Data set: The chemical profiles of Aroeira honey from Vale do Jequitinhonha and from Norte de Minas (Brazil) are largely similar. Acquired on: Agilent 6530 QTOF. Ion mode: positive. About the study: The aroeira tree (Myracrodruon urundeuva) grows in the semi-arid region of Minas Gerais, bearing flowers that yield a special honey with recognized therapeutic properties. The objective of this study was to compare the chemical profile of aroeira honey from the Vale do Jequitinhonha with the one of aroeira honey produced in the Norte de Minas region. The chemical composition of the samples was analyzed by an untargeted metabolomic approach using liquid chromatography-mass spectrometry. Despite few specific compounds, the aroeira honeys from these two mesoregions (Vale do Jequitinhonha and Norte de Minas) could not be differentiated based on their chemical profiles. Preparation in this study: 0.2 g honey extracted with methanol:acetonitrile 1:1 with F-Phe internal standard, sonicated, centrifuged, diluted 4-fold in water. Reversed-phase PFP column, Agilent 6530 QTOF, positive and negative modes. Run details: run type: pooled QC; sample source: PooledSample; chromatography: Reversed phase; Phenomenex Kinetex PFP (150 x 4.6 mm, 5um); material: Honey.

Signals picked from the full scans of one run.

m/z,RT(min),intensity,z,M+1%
387.145,10.21,1.3e3,-,-
517.224,10.21,1.2e3,-,-
420.156,10.22,4.2e3,1,36
255.062,10.22,1.7e3,-,-
213.071,10.22,1.6e3,-,-
274.107,10.22,1.4e3,-,-
549.215,10.23,1.4e3,-,-
241.098,10.24,1.4e3,-,-
181.086,10.24,1.3e3,-,-
373.145,10.24,1.3e3,-,-
212.134,10.26,3.0e3,-,-
251.119,10.26,2.2e3,-,-
153.134,10.26,1.2e3,-,-
306.117,10.26,1.1e3,-,-
159.068,10.27,2.7e3,-,-
273.100,10.27,2.6e3,-,-
385.147,10.27,1.8e3,-,-
323.140,10.27,1.4e3,-,-
348.106,10.28,2.3e3,-,-
325.125,10.28,2.2e3,-,-
128.952,10.28,2.0e3,-,-
261.124,10.28,1.9e3,-,-
297.098,10.28,1.7e3,-,-
391.288,10.28,1.7e3,-,-
262.110,10.28,1.4e3,-,-
144.044,10.28,1.2e3,-,-
119.085,10.29,4.5e3,-,-
135.044,10.29,3.9e3,-,-
189.127,10.29,3.8e3,1,22
439.187,10.29,2.3e3,1,36
161.131,10.29,1.7e3,-,-
133.101,10.29,1.4e3,-,-
133.065,10.29,1.4e3,-,-
509.227,10.29,1.1e3,-,-
197.071,10.29,1.1e3,-,-
165.127,10.30,3.4e3,-,-
248.133,10.30,2.7e3,-,-
351.141,10.30,2.7e3,-,-
356.176,10.30,2.7e3,-,-
105.070,10.30,2.4e3,-,-
